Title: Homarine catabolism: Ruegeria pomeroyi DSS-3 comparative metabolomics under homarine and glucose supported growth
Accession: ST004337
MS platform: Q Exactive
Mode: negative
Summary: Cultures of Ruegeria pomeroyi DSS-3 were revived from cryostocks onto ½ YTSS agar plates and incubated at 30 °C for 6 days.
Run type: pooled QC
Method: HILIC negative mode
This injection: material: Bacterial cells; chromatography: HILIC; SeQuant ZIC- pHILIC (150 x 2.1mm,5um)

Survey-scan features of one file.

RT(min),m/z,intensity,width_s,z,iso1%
20.56,61.9871,6.8e5,33,-,-
20.70,91.0289,7.4e5,9,-,-
20.72,68.0129,7.1e5,25,-,-
20.72,136.0506,5.6e5,62,-,-
20.72,82.0286,5.5e5,67,-,-
20.72,80.9639,4.9e5,19,-,-
20.89,80.9639,4.7e5,13,-,-
20.93,90.9701,6.5e5,13,-,-
21.12,90.9701,6.3e5,18,-,-
21.12,81.0445,5.0e5,11,-,-
21.17,132.0556,7.4e5,23,-,-
21.18,82.0286,5.7e5,13,-,-
21.21,80.9639,6.1e5,19,-,-
21.26,132.0556,9.5e5,5,-,-
21.29,81.0446,4.6e5,11,-,-
21.31,91.0289,8.2e5,17,-,-
21.31,136.0506,5.3e5,17,-,-
21.31,82.0286,5.0e5,8,-,-
21.31,122.0348,4.6e5,14,-,-
21.34,61.9871,7.6e5,32,-,-
21.37,90.9701,7.0e5,7,-,-
21.40,81.0446,5.4e5,39,-,-
21.40,92.0242,5.3e5,16,-,-
21.42,82.0286,4.9e5,11,-,-
21.44,122.0348,4.3e5,28,-,-
21.63,90.9701,6.5e5,6,-,-
21.69,80.9639,5.6e5,62,-,-
21.80,61.9871,7.1e5,21,-,-
21.80,90.9701,6.9e5,11,-,-
21.91,61.9871,7.6e5,5,-,-
21.93,90.9701,7.1e5,14,-,-
21.93,112.9844,4.2e5,15,-,-
21.98,91.0289,7.8e5,35,-,-
21.98,92.0242,5.2e5,29,-,-
22.04,65.0132,7.4e5,18,-,-
22.04,81.0445,5.4e5,9,-,-
22.09,90.9701,6.8e5,5,-,-
22.11,91.0289,7.9e5,32,-,-
22.17,90.9701,6.5e5,5,-,-
22.19,112.9844,4.2e5,10,-,-
22.22,132.0556,9.2e5,26,-,-
22.28,132.0556,8.2e5,4,-,-
22.30,90.9701,7.1e5,10,-,-
22.36,132.0556,7.7e5,4,-,-
22.38,81.0446,5.4e5,43,-,-
22.38,82.0286,5.3e5,62,-,-
22.39,92.0242,5.1e5,26,-,-
22.54,80.9639,5.3e5,8,-,-
22.58,145.0510,7.2e5,55,-,-
22.58,136.0506,7.0e5,49,-,-
22.58,134.0349,4.6e5,58,1,9
22.65,132.0556,9.5e5,18,-,-
22.65,112.9844,4.3e5,41,-,-
22.70,61.9871,7.5e5,8,-,-
22.75,90.9701,7.9e5,11,-,-
22.78,83.0238,2.2e6,57,-,-
22.78,68.0129,1.2e6,15,-,-
22.78,82.0286,7.8e5,21,-,-
22.78,65.0132,6.8e5,12,-,-
22.79,94.9918,4.7e5,6,-,-
22.84,132.0556,1.1e6,13,-,-
22.84,91.0289,9.4e5,22,-,-
22.92,65.0132,8.1e5,7,-,-
22.92,81.0445,5.4e5,7,-,-
22.97,82.0286,7.4e5,7,-,-
22.99,132.0556,1.2e6,9,-,-
22.99,107.0239,5.7e5,21,-,-
22.99,95.0238,5.2e5,12,-,-
23.00,80.9639,5.4e5,12,-,-
23.03,94.9918,6.8e5,25,-,-
23.08,132.0556,1.1e6,4,-,-
23.08,82.0286,7.9e5,7,-,-
23.10,90.9701,1.1e6,21,-,-
23.19,132.0556,1.3e6,8,-,-
23.21,99.0187,4.5e5,7,-,-
23.22,98.0235,9.0e5,13,-,-
23.22,108.0191,5.8e5,23,-,-
23.22,111.0188,5.0e5,24,-,-
23.24,121.0396,5.8e5,32,-,-
23.25,92.0242,9.3e5,30,-,-
23.25,95.0238,8.2e5,13,-,-
23.27,90.9701,1.2e6,32,-,-
23.28,96.0078,4.2e5,17,-,-
23.31,98.0235,1.0e6,6,-,-
23.31,121.0395,6.7e5,4,-,-
23.31,121.0508,4.9e5,38,-,-
23.36,107.0239,1.1e6,20,-,-
23.36,111.0188,1.0e6,13,-,-
23.36,86.0235,1.0e6,18,-,-
23.36,113.0344,6.5e5,17,-,-
23.36,105.0446,6.5e5,42,-,-
23.36,80.9639,6.2e5,6,-,-
23.38,94.9918,7.9e5,15,-,-
23.46,107.0239,1.6e6,5,-,-
23.46,137.0346,7.9e5,18,1,13
23.48,92.0242,1.6e6,12,-,-
23.51,119.0239,6.2e5,22,-,-
23.54,72.9918,5.2e5,19,-,-
23.55,107.0239,1.6e6,10,-,-
23.55,95.0238,1.3e6,21,-,-
23.55,108.0191,1.1e6,14,-,-
23.55,111.0188,9.7e5,7,1,5
23.55,75.0075,9.3e5,25,-,-
23.55,81.0446,8.2e5,43,-,-
23.55,119.0239,7.2e5,5,-,-
23.55,157.0511,4.3e5,132,-,-
23.62,94.9918,9.6e5,29,-,-
23.63,132.0556,1.6e6,27,-,-
23.65,95.0238,1.5e6,3,-,-
23.65,111.0188,1.1e6,9,-,-
23.65,121.0396,1.1e6,21,-,-
23.65,124.0505,9.2e5,35,-,-
23.65,119.0239,7.5e5,6,-,-
23.65,93.0082,7.3e5,29,-,-
23.65,118.0399,6.7e5,41,-,-
23.65,131.0353,6.4e5,113,-,-
23.65,84.0078,4.5e5,23,-,-
23.73,132.0557,1.7e6,33,-,-
23.73,99.0188,1.2e6,30,-,-
23.73,81.0445,1.0e6,6,-,-
23.73,123.0188,6.4e5,22,-,-
23.76,73.0157,7.5e5,17,-,-
23.76,111.0552,5.9e5,32,-,-
23.76,112.9844,5.8e5,52,-,-
23.77,107.0239,1.8e6,9,-,-
23.77,86.0235,1.6e6,22,-,-
23.77,99.0187,1.3e6,4,-,-
23.77,121.0396,1.2e6,8,-,-
23.81,124.0505,8.6e5,5,-,-
23.82,107.0239,2.3e6,4,-,-
23.82,65.9973,1.5e6,28,-,-
23.82,75.0075,1.1e6,17,-,-
23.82,69.0082,1.0e6,27,-,-
23.87,99.0187,1.6e6,8,-,-
23.87,97.0395,1.2e6,29,-,-
23.87,81.0446,1.1e6,10,-,-
23.87,105.0446,1.0e6,30,-,-
23.87,80.9639,8.7e5,30,-,-
23.87,127.0502,6.5e5,29,-,-
23.89,107.0239,2.3e6,4,-,-
23.89,73.0157,1.0e6,7,-,-
23.89,93.0082,1.0e6,10,-,-
23.89,124.0505,9.3e5,7,-,-
23.89,123.0188,7.8e5,10,-,-
23.89,133.0509,5.5e5,108,-,-
23.95,108.0191,1.5e6,22,-,-
23.95,65.9973,1.5e6,6,-,-
23.95,93.0082,1.2e6,5,-,-
23.95,97.0395,1.2e6,5,-,-
23.97,119.0239,1.0e6,17,-,-
23.97,112.9844,5.9e5,14,-,-
23.97,111.0551,5.9e5,4,-,-
23.97,189.0775,5.5e5,94,-,-
23.98,75.0075,1.3e6,8,-,-
23.98,81.0446,9.1e5,10,-,-
24.00,99.0188,2.0e6,5,1,6
24.00,96.0079,1.6e6,20,1,9
24.00,110.0348,1.2e6,39,-,-
24.01,76.9868,1.8e6,21,-,-
24.01,97.0395,1.4e6,6,-,-
24.01,120.0556,8.0e5,103,-,-
24.01,138.0662,5.5e5,94,-,-
24.03,159.0668,5.1e5,101,-,-
24.04,90.9701,1.3e6,28,-,-
24.04,133.0397,5.9e5,39,-,-
24.06,109.0395,8.1e6,94,1,6
24.06,148.0507,2.4e6,94,-,-
24.06,107.0351,2.2e6,100,-,-
24.06,134.0349,2.1e6,82,-,-
24.06,145.0510,1.2e6,129,-,-
24.06,140.0455,1.2e6,43,-,-
24.06,166.0614,9.6e5,77,-,-
24.06,150.0663,9.1e5,104,-,-
24.06,146.0350,7.5e5,67,-,-
24.06,161.0460,7.5e5,82,-,-
24.06,118.0399,7.0e5,51,-,-
24.06,121.0508,6.6e5,97,-,-
24.06,126.0298,6.5e5,32,-,-
24.06,162.0664,6.3e5,101,1,10
24.06,178.0614,6.3e5,81,-,-
24.06,160.0508,6.2e5,88,-,-
24.06,90.0085,6.0e5,32,-,-
24.06,116.0243,5.0e5,76,-,-
24.06,137.0457,4.8e5,25,-,-
24.06,187.0619,4.7e5,93,-,-
24.06,173.0461,4.6e5,92,-,-
24.07,106.0399,8.1e6,109,1,6
24.07,91.0289,3.4e6,93,-,-
24.07,136.0506,3.3e6,92,-,-
24.07,66.0085,1.9e6,16,-,-
24.07,121.0396,1.8e6,16,-,-
24.07,69.0082,1.4e6,15,-,-
24.07,72.9919,1.4e6,23,-,-
24.07,119.0239,1.4e6,9,-,-
24.07,114.0185,1.3e6,32,-,-
24.07,93.0082,1.2e6,12,-,-
24.07,163.0617,1.2e6,108,-,-
24.07,124.0505,1.2e6,16,-,-
24.07,123.0189,1.1e6,19,-,-
24.07,139.0503,1.1e6,36,-,-
